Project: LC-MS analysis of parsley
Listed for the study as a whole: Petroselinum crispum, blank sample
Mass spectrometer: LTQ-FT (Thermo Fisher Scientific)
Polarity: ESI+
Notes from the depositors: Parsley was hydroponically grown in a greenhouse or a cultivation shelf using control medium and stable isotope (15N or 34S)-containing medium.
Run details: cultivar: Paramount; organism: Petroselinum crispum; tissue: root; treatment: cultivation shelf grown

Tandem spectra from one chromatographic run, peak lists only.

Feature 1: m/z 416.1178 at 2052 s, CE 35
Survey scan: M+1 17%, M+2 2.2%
strong (>30%): 408.3110 407.7034 399.2345 398.3547 254.1715
medium (5-30%): 405.3534 381.3473 372.0624 365.7465 362.9302 356.7546 345.9756 345.0016 297.0747 288.1334 284.1464 270.0533 261.2647 255.1037 241.1698 187.1460 149.0839

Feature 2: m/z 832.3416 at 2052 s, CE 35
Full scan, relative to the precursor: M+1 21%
strong (>30%): 817.1357 808.3039 731.2201 726.1501 648.4569
medium (5-30%): 809.7178 807.1095 798.4036 772.4675 768.4118 732.3035 728.9611 711.3036 706.6592 663.5723 610.5546 609.1345 596.4007 424.6686 355.3079 286.2242 266.9419

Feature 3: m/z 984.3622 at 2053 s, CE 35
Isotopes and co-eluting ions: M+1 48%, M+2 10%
strong (>30%): 966.6385 965.3430 851.0773 835.3306 784.0955 748.4480 651.8018 549.5321 524.6169
medium (5-30%): 861.1951 786.6146 689.6845 681.4930 572.5020

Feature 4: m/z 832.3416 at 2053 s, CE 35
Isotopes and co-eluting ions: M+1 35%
strong (>30%): 814.4464 800.9377 648.4792 325.1676
medium (5-30%): 815.9374 793.8660 743.5938 742.8790 712.1954 706.0546 697.5658 661.0339 652.0550 599.6695 556.0661 550.0544 486.3406 429.0388 363.6667 355.0822 280.8001 267.0025

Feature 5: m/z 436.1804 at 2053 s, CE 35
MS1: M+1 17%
strong (>30%): 418.3023 401.0619 400.4222 390.9834 238.8521 191.0201
medium (5-30%): 426.4543 418.9440 417.4405 390.2135 383.0995 382.3777 347.8383 313.0283 279.1777 273.0706 260.9352 221.0008 212.0851 149.0019
weak (<5%): 420.2726 173.1222

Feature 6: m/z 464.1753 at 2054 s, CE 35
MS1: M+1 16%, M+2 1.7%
strong (>30%): 378.1648 340.8832 339.9660 338.9286 322.9742 321.9444 320.9211 290.1692
medium (5-30%): 448.4343 447.4642 412.0708 358.1533 333.3517 324.2899 304.2201 303.1309 286.2122 164.9915 163.8419 163.0032 144.9848
weak (<5%): 357.1469

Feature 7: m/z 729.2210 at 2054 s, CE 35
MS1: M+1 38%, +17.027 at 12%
strong (>30%): 701.5916 684.9033 648.9993 644.2032 640.5046 636.2963 607.0624 553.6733 549.2940 498.4187 468.7843 435.4962
medium (5-30%): 674.3002 647.7609 596.5602 578.6409 559.0557 540.2748 489.9410 355.3141 342.3249 309.3168

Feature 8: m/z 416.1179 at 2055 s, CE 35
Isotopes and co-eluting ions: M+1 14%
strong (>30%): 398.2385 397.2633 254.0668 249.1674
medium (5-30%): 408.2637 406.3661 399.0996 384.8905 381.0724 379.9312 372.2902 371.1904 370.1895 362.7569 354.2640 349.3824 345.1824 327.2074 326.3549 325.2588 266.2183 230.7379

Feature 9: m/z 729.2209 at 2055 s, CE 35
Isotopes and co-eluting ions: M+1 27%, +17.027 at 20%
strong (>30%): 710.5154 696.5292 691.6747 643.4467 567.1115 560.4316 553.3307 530.7331 405.2977
medium (5-30%): 692.8865 671.0657 653.3181 645.3724 599.9665 566.3309 509.5336 487.1219 447.2690 417.4406 370.2610 287.0605 246.9218

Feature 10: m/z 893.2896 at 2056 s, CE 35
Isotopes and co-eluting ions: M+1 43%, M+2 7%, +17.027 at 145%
strong (>30%): 876.2980 875.2902 858.7867 779.3904 762.6155 693.4734 633.1132 600.0815 518.0905 471.6780 377.9221
medium (5-30%): 686.2986 671.3284 627.9186 447.5352 426.2366 391.2957 355.3156 270.3171

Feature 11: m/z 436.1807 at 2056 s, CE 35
strong (>30%): 418.4747 400.9431 391.1663 238.9591 191.0530
medium (5-30%): 419.3148 417.3185 400.2372 382.3663 238.2607 212.1143 195.1213 171.0862 149.0576
weak (<5%): 426.8236 375.2923 374.3115 302.2898 292.2076 261.1761 244.7631 160.9177

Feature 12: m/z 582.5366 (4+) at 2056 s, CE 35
strong (>30%): 747.2867 741.1472 723.4747 717.4925 556.0900 538.4411
medium (5-30%): 941.8598 746.6194 735.6105 711.5533 694.9418 694.3232 688.5201 628.5208 560.5452 556.8676 553.6856 551.5318 549.2651 545.0372 542.7594 533.8290

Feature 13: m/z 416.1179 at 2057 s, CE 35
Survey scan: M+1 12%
strong (>30%): 398.2169 397.2746 384.0817 380.3477 254.1346 249.0651
medium (5-30%): 406.7185 400.2942 399.1888 381.2113 371.3306 370.2448 363.0414 361.2089 345.9014 345.0507 344.2386 325.2205 316.2688 251.9488 250.9808 231.0306

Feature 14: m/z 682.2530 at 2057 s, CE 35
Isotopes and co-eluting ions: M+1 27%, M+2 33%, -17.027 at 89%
strong (>30%): 664.0263
medium (5-30%): 666.5706 662.3726 654.9099 649.4370 646.5948 634.9019 628.2766 618.7784 587.9940 549.8096 536.2142 535.3909 526.3787 519.1625 470.2225 440.7202 394.3362 368.2790 339.2362 323.2596 249.0021

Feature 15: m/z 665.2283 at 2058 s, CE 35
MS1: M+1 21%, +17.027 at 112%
strong (>30%): 647.3749 646.7072 635.6745 626.1789 560.5604 502.2169 495.4010 489.1337
medium (5-30%): 633.9595 628.0568 585.7151 545.5030 532.8282 517.4138 515.3738 500.3372 485.3976 442.2606 441.2993 428.7809 407.3848 308.1237

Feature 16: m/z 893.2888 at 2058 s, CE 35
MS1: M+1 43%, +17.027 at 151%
strong (>30%): 876.2158 875.1023 776.7899 765.3438 762.1318 640.1630 371.1893
medium (5-30%): 876.8354 861.9193 849.6590 840.1774 789.9948 760.3734 696.3727 645.4511 600.5073 556.1864 489.1917 451.4612 429.9831 407.2150 362.0814

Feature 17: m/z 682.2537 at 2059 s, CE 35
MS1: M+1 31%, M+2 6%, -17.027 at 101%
strong (>30%): 670.8657 664.3494 663.2144 643.4395 549.3995 484.9161
medium (5-30%): 665.2735 655.2453 620.2663 616.5096 609.0387 564.3370 520.5894 519.4809 513.1985 502.7883 502.0587 487.0484 466.8807 458.2199 449.5406 424.3128

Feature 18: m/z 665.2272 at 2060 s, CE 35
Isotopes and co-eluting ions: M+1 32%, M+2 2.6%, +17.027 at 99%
strong (>30%): 647.4063 646.4396 629.1927 628.1297 501.4630 495.2278
medium (5-30%): 652.7833 619.1451 590.9005 584.3572 575.7177 532.6407 526.5413 503.0792 502.2268 500.1091 485.1423 462.1757 441.6768 403.0919 361.4158 325.1570

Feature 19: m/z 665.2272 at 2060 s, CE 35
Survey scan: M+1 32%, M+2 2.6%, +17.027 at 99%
strong (>30%): 650.4708 648.2519 647.3312 631.2906 593.9697 583.2377 516.9581 515.4734 483.3719 473.6534
medium (5-30%): 600.4677 588.2684 576.3796 575.0733 561.4495 534.0975 485.3769 435.7713 421.2803 361.3335 358.3004 341.3196

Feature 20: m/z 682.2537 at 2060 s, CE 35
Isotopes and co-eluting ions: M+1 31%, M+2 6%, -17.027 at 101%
strong (>30%): 665.2783 664.3581
medium (5-30%): 673.6272 666.0349 658.0660 647.6791 612.9119 593.2615 585.5689 575.0838 565.2846 554.6817 520.3493 519.3954 513.3229 507.5471 502.5156 501.0656 484.7506 405.7493 344.2355 326.3669

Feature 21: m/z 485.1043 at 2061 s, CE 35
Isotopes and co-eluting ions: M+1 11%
strong (>30%): 466.2470 309.1335
medium (5-30%): 467.2844 323.1777 191.0056
weak (<5%): 468.3080 449.3559 448.3279 440.4078 439.4192 403.7599 403.1423 400.2446 369.1108 339.1110 322.1730 305.2264 287.3432 260.9163 236.0854 217.0439 215.2516

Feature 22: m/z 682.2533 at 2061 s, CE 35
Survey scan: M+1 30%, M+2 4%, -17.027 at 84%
strong (>30%): 664.7740 635.4441 520.3051
medium (5-30%): 672.2603 663.2618 652.0889 646.9582 629.0168 624.3789 611.2407 602.2171 572.5773 561.4459 554.4890 503.6615 486.2721 425.2545 382.3170 314.1681 304.0941 292.0009 265.2914

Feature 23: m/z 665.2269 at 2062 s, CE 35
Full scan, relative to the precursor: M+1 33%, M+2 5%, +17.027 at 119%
strong (>30%): 648.3062 647.4024 636.4337 622.4456 603.7792 599.8506 596.4029 576.4504 546.1730 532.7781 516.2825 512.8908 504.2983 503.4249 428.2164
medium (5-30%): 630.4965 588.3505 467.3266 455.0797 400.3840 386.1718 318.0756

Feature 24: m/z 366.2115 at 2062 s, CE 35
strong (>30%): 313.1212 133.1293
medium (5-30%): 348.1399 331.2256 168.9653 151.1535 123.0979
weak (<5%): 356.9296 353.7531 347.1490 322.6526 321.2292 305.3385 293.1263 263.9438 254.0677 220.1533 205.0848 158.9024 129.8856 127.1351 106.9372

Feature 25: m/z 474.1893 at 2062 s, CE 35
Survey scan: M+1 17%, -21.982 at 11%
strong (>30%): 456.2379 399.2873 327.2785
medium (5-30%): 455.1981 430.3185 429.3250 381.1884 345.2870 344.4122 310.2031 308.1836 189.1116 179.0736 162.0128 149.0400
weak (<5%): 457.2557 438.3869 387.1607 386.1026 312.2593 207.0899 144.0082

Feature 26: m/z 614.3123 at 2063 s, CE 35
strong (>30%): 596.2513 573.9893 485.1973
medium (5-30%): 605.0847 595.2509 581.6083 579.3372 569.2880 541.5457 532.7376 524.4406 521.1467 484.2775 482.2209 464.3743 448.1804 438.1100 430.1388 411.0632 351.0913 342.2316 276.3217

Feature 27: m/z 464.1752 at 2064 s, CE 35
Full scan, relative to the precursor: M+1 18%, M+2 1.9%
strong (>30%): 339.1021 320.9464 320.3362
medium (5-30%): 446.3981 383.1665 338.3873 302.8686 162.9164 144.9962
weak (<5%): 447.2366 428.9707 428.0407 411.0607 356.2608 288.1408 285.0829 284.2146 266.9019 253.0705 231.1333 158.9126

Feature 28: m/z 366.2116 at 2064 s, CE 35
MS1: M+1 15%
strong (>30%): 331.1039 313.0627 133.1094
medium (5-30%): 348.2228 295.0553 294.3300 168.8871 151.0678 123.0221
weak (<5%): 357.4016 349.1666 347.4246 323.1809 319.9819 307.0736 303.0540 285.1422 272.9575 264.1307 220.1316 191.0607 127.0295

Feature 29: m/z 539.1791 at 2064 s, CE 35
strong (>30%): 359.9421 358.7748 353.0248 346.0038 345.0164 313.0078
medium (5-30%): 520.2892 484.9527 407.3558 388.9578 362.9175 354.0629 326.9537 314.1437 303.8574 286.1093 284.9688 272.1337 250.1546 249.0724 237.1564 207.0488

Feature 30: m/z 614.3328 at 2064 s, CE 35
strong (>30%): 596.1644 452.1374 276.1140
medium (5-30%): 577.6785 571.3953 547.3724 537.3291 534.1276 498.1475 489.8203 485.1893 483.4172 471.6976 468.9202 450.8560 438.5363 422.3604 381.9113 353.0136 305.6703 304.3285 300.1287
